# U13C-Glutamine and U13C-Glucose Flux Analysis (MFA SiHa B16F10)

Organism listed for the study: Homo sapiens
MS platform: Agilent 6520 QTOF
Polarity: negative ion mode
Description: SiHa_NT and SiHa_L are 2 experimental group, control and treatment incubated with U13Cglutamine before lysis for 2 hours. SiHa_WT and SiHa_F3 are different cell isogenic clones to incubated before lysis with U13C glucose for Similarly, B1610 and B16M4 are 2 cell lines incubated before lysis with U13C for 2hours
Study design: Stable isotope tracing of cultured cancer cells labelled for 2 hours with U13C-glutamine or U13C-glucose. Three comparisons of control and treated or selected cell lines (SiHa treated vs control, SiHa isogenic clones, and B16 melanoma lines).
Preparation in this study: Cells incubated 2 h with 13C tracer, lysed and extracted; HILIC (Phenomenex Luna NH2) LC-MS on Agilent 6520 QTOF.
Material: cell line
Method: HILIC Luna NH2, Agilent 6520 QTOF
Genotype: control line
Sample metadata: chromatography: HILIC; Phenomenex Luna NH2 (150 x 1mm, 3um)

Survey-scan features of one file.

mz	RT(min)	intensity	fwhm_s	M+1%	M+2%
407.025	18.52	1.4e3	15	-	-
146.028	18.52	1.3e3	19	-	-
94.981	18.53	3.3e3	193	-	-
351.951	18.53	1.8e3	31	-	-
219.564	18.53	1.6e3	23	-	-
222.889	18.53	1.2e3	7	-	-
441.134	18.57	2.9e3	25	-	-
370.851	18.57	2.0e3	7	-	-
294.885	18.60	1.9e3	8	-	-
407.017	18.60	1.4e3	17	-	-
370.808	18.62	1.4e3	6	-	-
441.954	18.62	1.1e3	27	-	-
328.055	18.63	1.3e3	29	-	-
285.099	18.65	1.5e3	27	-	-
956.974	18.67	1.5e3	137	-	-
445.967	18.68	2.4e3	22	-	-
250.870	18.68	1.7e3	20	-	-
257.926	18.70	1.4e3	55	-	-
312.985	18.70	1.1e3	66	-	-
410.020	18.72	2.9e3	22	-	-
195.907	18.72	2.9e3	36	-	-
330.842	18.72	1.4e3	6	-	-
411.022	18.72	1.3e3	22	-	-
446.966	18.72	1.2e3	20	-	-
478.907	18.73	1.9e3	23	-	-
447.274	18.73	1.7e3	119	-	-
462.934	18.73	1.5e3	23	-	-
323.028	18.73	1.3e3	24	-	-
424.976	18.75	2.8e3	22	-	-
208.071	18.75	1.3e3	62	-	-
308.077	18.77	1.5e3	19	-	-
276.862	18.77	1.4e3	7	-	-
328.052	18.77	1.4e3	28	-	-
448.997	18.78	1.6e3	11	34	-
158.926	18.78	1.5e3	25	-	-
238.862	18.78	1.4e3	10	-	-
191.021	18.78	1.1e3	20	-	-
430.027	18.80	1.6e3	9	-	-
146.029	18.80	1.4e3	55	-	-
351.073	18.80	1.2e3	14	-	-
270.927	18.82	3.9e3	7	-	-
263.009	18.82	2.6e3	50	-	-
469.987	18.82	1.4e3	12	49	-
347.059	18.82	1.2e3	18	-	-
311.902	18.82	1.2e3	9	-	-
468.994	18.83	3.4e3	21	-	-
276.857	18.85	1.6e3	5	-	-
541.947	18.85	1.6e3	21	-	-
211.915	18.85	1.4e3	13	-	-
637.939	18.85	1.1e3	22	35	-
561.910	18.85	1.1e3	14	-	-
474.840	18.85	1.1e3	7	-	-
501.933	18.87	2.7e3	22	21	-
453.021	18.87	1.6e3	21	-	-
272.092	18.87	1.3e3	49	-	-
233.043	18.87	1.2e3	7	-	-
485.961	18.88	3.4e3	23	18	-
428.027	18.88	3.1e3	21	43	-
271.097	18.88	1.4e3	19	-	-
152.936	18.88	1.3e3	20	-	-
449.293	18.88	1.2e3	9	39	-
247.045	18.88	1.2e3	47	-	-
134.047	18.90	2.5e3	25	-	-
465.978	18.90	2.4e3	21	35	-
308.885	18.92	1.9e3	93	-	-
195.030	18.92	1.2e3	12	-	-
196.994	18.93	2.0e3	147	-	-
177.037	18.93	1.9e3	53	-	-
193.052	18.93	1.4e3	17	-	-
254.885	18.97	2.4e3	16	-	-
354.849	18.97	1.1e3	15	-	-
157.123	18.98	1.1e3	114	-	-
358.797	18.98	1.1e3	7	-	-
271.100	19.00	1.2e3	7	-	-
190.900	19.02	2.6e3	172	-	-
332.861	19.03	1.7e3	7	-	-
208.070	19.03	1.3e3	73	-	-
174.059	19.07	2.1e3	241	-	-
254.958	19.07	1.6e3	30	-	-
285.098	19.07	1.3e3	38	-	-
259.921	19.07	1.3e3	55	-	-
250.870	19.08	1.7e3	26	-	-
249.018	19.10	1.9e3	13	-	-
230.910	19.10	1.7e3	48	-	-
276.859	19.10	1.6e3	27	-	-
982.994	19.10	1.5e3	14	-	-
330.898	19.12	2.7e3	51	-	-
368.803	19.12	1.6e3	18	-	-
338.897	19.12	1.4e3	6	-	-
238.861	19.12	1.4e3	52	-	-
271.097	19.12	1.2e3	27	-	-
806.989	19.13	1.5e3	102	-	-
214.910	19.15	3.0e3	30	-	-
308.886	19.15	1.8e3	11	-	-
152.933	19.15	1.1e3	28	-	-
140.938	19.17	1.1e3	55	-	-
390.250	19.17	1.1e3	73	-	-
866.357	19.17	1.1e3	29	57	-
368.852	19.18	1.3e3	12	-	-
370.856	19.20	2.5e3	11	-	-
